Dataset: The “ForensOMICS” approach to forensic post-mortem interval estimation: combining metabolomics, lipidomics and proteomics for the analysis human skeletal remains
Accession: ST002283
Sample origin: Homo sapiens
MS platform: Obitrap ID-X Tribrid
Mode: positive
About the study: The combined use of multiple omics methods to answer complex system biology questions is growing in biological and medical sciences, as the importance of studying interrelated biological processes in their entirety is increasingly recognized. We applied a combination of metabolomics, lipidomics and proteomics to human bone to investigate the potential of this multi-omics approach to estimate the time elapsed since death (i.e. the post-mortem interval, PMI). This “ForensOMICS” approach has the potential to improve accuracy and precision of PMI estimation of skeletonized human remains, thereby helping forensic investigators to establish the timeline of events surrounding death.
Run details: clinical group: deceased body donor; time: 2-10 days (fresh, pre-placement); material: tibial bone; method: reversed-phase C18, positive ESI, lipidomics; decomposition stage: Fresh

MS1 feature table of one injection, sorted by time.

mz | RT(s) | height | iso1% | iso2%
1022.7848 | 528 | 8.9e5 | - | -
825.6198 | 528 | 6.0e5 | - | -
1020.7679 | 528 | 4.7e5 | - | -
863.7148 | 528 | 4.0e5 | - | -
689.9934 | 528 | 1.9e6 | - | -
960.7482 | 528 | 1.5e6 | - | -
703.5402 | 528 | 1.1e6 | - | -
682.9988 | 528 | 7.7e5 | - | -
466.4104 | 528 | 6.8e5 | - | -
408.3690 | 528 | 6.7e5 | - | -
1006.7873 | 528 | 6.4e5 | 63 | -
902.6288 | 528 | 6.0e5 | - | -
602.4429 | 528 | 5.7e5 | - | -
854.6683 | 528 | 5.7e5 | - | -
857.7496 | 528 | 5.6e5 | - | -
422.3846 | 528 | 5.5e5 | - | -
658.4758 | 528 | 5.3e5 | - | -
607.0949 | 528 | 5.2e5 | - | -
904.6937 | 528 | 4.7e5 | - | -
733.5514 | 528 | 4.7e5 | - | -
558.4176 | 528 | 4.2e5 | - | -
408.3325 | 528 | 4.1e5 | - | -
577.5189 | 528 | 4.0e5 | - | -
942.7376 | 529 | 1.8e6 | - | -
698.5926 | 529 | 1.2e6 | 46 | -
873.6977 | 529 | 7.0e5 | - | -
932.7178 | 529 | 5.6e5 | - | -
927.7682 | 529 | 5.3e5 | - | -
625.5596 | 529 | 4.5e5 | - | -
855.6678 | 529 | 1.2e6 | - | -
767.6215 | 529 | 1.1e6 | - | -
833.6697 | 529 | 9.5e5 | - | -
577.7437 | 529 | 7.6e5 | - | -
980.8365 | 529 | 6.6e5 | - | -
1023.7875 | 529 | 5.2e5 | - | -
936.8196 | 531 | 1.9e6 | 52 | -
884.7546 | 531 | 1.0e6 | - | -
860.6986 | 531 | 1.0e6 | 69 | -
505.8915 | 531 | 5.1e5 | - | -
783.6898 | 531 | 4.6e5 | - | -
766.6182 | 531 | 1.9e6 | - | -
832.6658 | 531 | 1.8e6 | - | -
816.6717 | 531 | 1.1e6 | - | -
898.7133 | 531 | 1.0e6 | - | -
624.5560 | 531 | 8.8e5 | - | -
369.3523 | 531 | 7.9e5 | - | -
568.5661 | 531 | 7.4e5 | - | -
795.6874 | 532 | 4.1e5 | - | -
610.6244 | 532 | 2.4e6 | 42 | -
624.4556 | 532 | 6.7e5 | - | -
829.6517 | 532 | 6.1e5 | - | -
883.7651 | 532 | 4.8e5 | - | -
1005.7765 | 532 | 4.4e5 | - | -
742.6187 | 532 | 2.0e6 | 56 | -
972.7345 | 532 | 1.6e6 | 80 | -
743.5796 | 532 | 7.7e5 | - | -
744.5831 | 532 | 7.6e5 | - | -
548.7276 | 532 | 5.0e5 | - | -
534.0522 | 532 | 4.2e5 | - | -
826.7077 | 533 | 1.2e6 | 61 | -
801.6205 | 533 | 1.0e6 | - | -
482.3697 | 533 | 4.2e5 | - | -
835.7199 | 534 | 6.2e5 | - | -
897.6769 | 534 | 5.8e5 | - | -
513.8888 | 534 | 4.9e5 | - | -
801.6834 | 534 | 4.5e5 | - | -
771.0512 | 534 | 4.4e5 | - | -
979.7616 | 534 | 8.2e5 | - | -
636.7792 | 534 | 4.1e5 | - | -
802.6556 | 535 | 1.6e6 | 59 | -
946.7186 | 535 | 1.4e6 | 63 | -
1080.7967 | 535 | 1.2e6 | - | -
799.5570 | 535 | 1.1e6 | - | -
827.6356 | 535 | 1.1e6 | 40 | -
769.5947 | 535 | 9.3e5 | 48 | -
727.0251 | 535 | 5.9e5 | - | -
915.7203 | 535 | 5.4e5 | - | -
745.5919 | 535 | 4.3e5 | - | -
688.5872 | 535 | 4.2e5 | - | -
768.6665 | 535 | 1.6e6 | 44 | -
923.6902 | 535 | 6.8e5 | - | -
759.6126 | 535 | 5.0e5 | - | -
607.0948 | 535 | 4.3e5 | - | -
1124.8228 | 537 | 1.4e6 | - | -
948.7209 | 537 | 9.3e5 | - | -
421.3530 | 537 | 5.3e5 | - | -
1141.8215 | 537 | 5.0e5 | - | -
696.5771 | 537 | 4.8e5 | - | -
941.7006 | 537 | 4.7e5 | - | -
865.5941 | 537 | 4.3e5 | 80 | -
974.7385 | 537 | 4.2e5 | - | -
1053.7688 | 537 | 4.2e5 | - | -
491.3741 | 537 | 5.8e5 | - | -
844.7024 | 538 | 1.2e6 | - | -
838.7119 | 538 | 9.1e5 | - | -
1169.8522 | 538 | 8.4e5 | - | -
858.6008 | 538 | 8.2e5 | - | -
1096.7916 | 538 | 7.9e5 | 46 | -
885.7584 | 538 | 7.3e5 | - | -
533.7181 | 538 | 6.8e5 | - | -
912.7809 | 538 | 6.7e5 | - | -
904.6917 | 538 | 5.8e5 | - | -
728.5904 | 538 | 5.8e5 | - | -
535.9019 | 538 | 5.4e5 | - | -
853.6507 | 538 | 5.2e5 | - | -
614.4486 | 538 | 5.2e5 | - | -
964.7141 | 538 | 5.1e5 | 75 | -
1008.8003 | 538 | 4.9e5 | - | -
856.6737 | 538 | 4.9e5 | - | -
888.1093 | 538 | 4.5e5 | - | -
807.1832 | 538 | 4.2e5 | - | -
880.6142 | 538 | 4.1e5 | - | -
929.7563 | 538 | 2.1e6 | - | -
956.7869 | 538 | 1.3e6 | - | -
758.2211 | 538 | 9.5e5 | - | -
938.8016 | 538 | 8.3e5 | - | -
759.2213 | 538 | 8.0e5 | - | -
778.6177 | 538 | 6.9e5 | 55 | -
744.6336 | 539 | 1.7e6 | 59 | 22
760.2203 | 539 | 8.3e5 | - | -
548.3936 | 539 | 6.5e5 | - | -
760.5409 | 539 | 4.2e5 | - | -
809.6532 | 541 | 2.0e6 | 42 | -
743.6223 | 541 | 1.1e6 | - | -
714.6243 | 541 | 5.0e5 | - | -
1007.7921 | 541 | 4.6e5 | - | -
775.6042 | 541 | 4.1e5 | - | -
911.7734 | 541 | 2.4e6 | - | -
852.6892 | 541 | 1.6e6 | 70 | -
762.6253 | 541 | 1.6e6 | 53 | -
936.8228 | 541 | 1.2e6 | - | -
826.6743 | 541 | 1.1e6 | 59 | -
761.5882 | 541 | 8.9e5 | - | -
859.7002 | 541 | 7.8e5 | - | -
983.7930 | 541 | 7.7e5 | - | -
949.7163 | 541 | 7.0e5 | - | -
761.6267 | 541 | 6.8e5 | - | -
1005.7742 | 541 | 4.6e5 | - | -
710.5925 | 542 | 1.9e6 | 61 | -
839.7034 | 542 | 1.2e6 | - | -
957.7885 | 542 | 1.2e6 | - | -
881.6829 | 542 | 1.1e6 | - | -
773.5888 | 542 | 9.2e5 | 47 | -
961.7515 | 542 | 8.7e5 | - | -
958.7309 | 542 | 5.3e5 | - | -
592.4192 | 542 | 4.6e5 | 100 | -
914.7607 | 542 | 1.9e6 | 56 | -
736.6086 | 542 | 1.3e6 | 48 | -
861.7349 | 542 | 5.1e5 | - | -
548.3928 | 542 | 4.5e5 | - | -
942.7877 | 543 | 2.0e6 | - | -
842.7031 | 543 | 1.9e6 | - | -
690.4950 | 543 | 9.0e5 | - | -
857.6848 | 543 | 6.9e5 | - | -
828.6759 | 543 | 5.7e5 | - | -
902.6287 | 543 | 5.4e5 | - | -
745.5937 | 543 | 4.1e5 | - | -
799.6049 | 544 | 7.9e5 | 71 | -
662.5717 | 545 | 1.9e6 | 63 | -
866.0979 | 545 | 7.2e5 | - | -
432.2803 | 545 | 4.3e5 | - | -
727.6257 | 545 | 4.2e5 | - | -
808.7007 | 545 | 2.2e6 | - | -
816.6730 | 545 | 2.1e6 | 60 | -
886.7190 | 545 | 1.1e6 | - | -
814.5759 | 545 | 9.8e5 | - | -
760.6150 | 545 | 7.7e5 | - | -
943.7918 | 545 | 6.6e5 | - | -
888.1108 | 545 | 4.2e5 | - | -
843.5828 | 546 | 8.7e5 | - | -
800.5604 | 546 | 4.8e5 | - | -
820.5981 | 546 | 4.2e5 | - | -
901.6244 | 546 | 1.0e6 | - | -
586.5405 | 546 | 7.9e5 | - | -
660.9857 | 546 | 5.0e5 | - | -
750.6243 | 547 | 1.4e6 | 57 | -
954.8218 | 547 | 1.1e6 | - | -
926.7114 | 547 | 5.3e5 | - | -
1004.7702 | 547 | 5.1e5 | - | -
887.6097 | 547 | 5.0e5 | - | -
775.6046 | 547 | 4.6e5 | - | -
728.6400 | 548 | 2.4e6 | 48 | -
617.5115 | 548 | 2.2e6 | 41 | -
800.0585 | 548 | 8.4e5 | - | -
858.6015 | 548 | 5.8e5 | - | -
963.8116 | 548 | 4.5e5 | - | -
646.6133 | 548 | 6.2e5 | - | -
923.6368 | 548 | 6.1e5 | - | -
727.0252 | 548 | 5.5e5 | - | -
771.0519 | 548 | 5.1e5 | - | -
647.6162 | 548 | 4.3e5 | - | -
595.5297 | 549 | 1.1e6 | - | -
482.3694 | 549 | 4.7e5 | - | -
452.3588 | 549 | 8.0e5 | - | -
749.0381 | 549 | 5.2e5 | - | -
865.5952 | 549 | 4.5e5 | - | -
425.3673 | 549 | 4.3e5 | - | -
801.6199 | 549 | 4.2e5 | - | -
407.3375 | 549 | 4.0e5 | - | -
666.6034 | 550 | 2.4e6 | 55 | 15
